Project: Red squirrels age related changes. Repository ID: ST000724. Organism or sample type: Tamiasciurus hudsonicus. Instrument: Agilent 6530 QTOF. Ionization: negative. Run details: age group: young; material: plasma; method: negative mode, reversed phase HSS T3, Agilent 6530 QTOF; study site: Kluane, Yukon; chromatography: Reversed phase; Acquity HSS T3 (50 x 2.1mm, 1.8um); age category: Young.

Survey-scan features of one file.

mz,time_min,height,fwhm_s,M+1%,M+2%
265.853,10.57,9.9e2,8,-,-
203.128,10.64,4.6e3,5,-,-
247.022,10.66,2.2e3,5,-,-
236.993,10.66,1.7e3,6,-,-
256.955,10.66,9.6e2,22,-,-
135.045,10.67,1.0e3,5,-,-
265.852,10.70,1.1e3,9,-,-
207.837,10.74,2.7e3,131,-,-
525.234,10.75,2.0e3,5,31,-
215.869,10.80,1.1e3,33,-,-
487.306,10.81,1.7e3,9,-,-
255.822,10.84,2.4e3,110,-,-
309.076,10.84,1.1e3,4,-,-
359.135,10.86,4.9e3,5,20,-
349.106,10.86,4.7e3,6,28,32
313.129,10.86,2.6e3,4,16,-
277.067,10.94,3.0e3,6,-,-
210.081,10.94,2.0e3,4,-,-
225.070,10.94,1.4e3,3,-,-
441.152,10.94,1.1e3,2,-,-
413.149,10.94,1.1e3,5,-,-
287.022,10.94,9.8e2,5,-,-
397.184,10.95,4.8e3,4,23,-
160.842,10.95,4.6e3,9,-,-
162.839,10.95,4.2e3,7,-,-
223.074,10.95,3.3e3,4,-,-
311.963,10.95,3.1e3,5,-,-
125.097,10.95,2.7e3,4,-,-
245.056,10.95,2.5e3,5,-,-
419.166,10.95,2.5e3,4,-,-
313.959,10.95,2.0e3,4,16,-
276.994,10.95,1.8e3,4,-,-
347.939,10.95,1.3e3,5,-,-
261.022,10.95,1.0e3,6,-,-
271.050,10.95,2.1e3,6,-,-
161.045,10.95,1.7e3,116,-,-
349.937,10.95,1.6e3,5,-,-
267.038,10.96,1.8e3,6,-,-
164.836,10.96,1.3e3,10,-,-
134.866,10.99,2.2e3,276,-,-
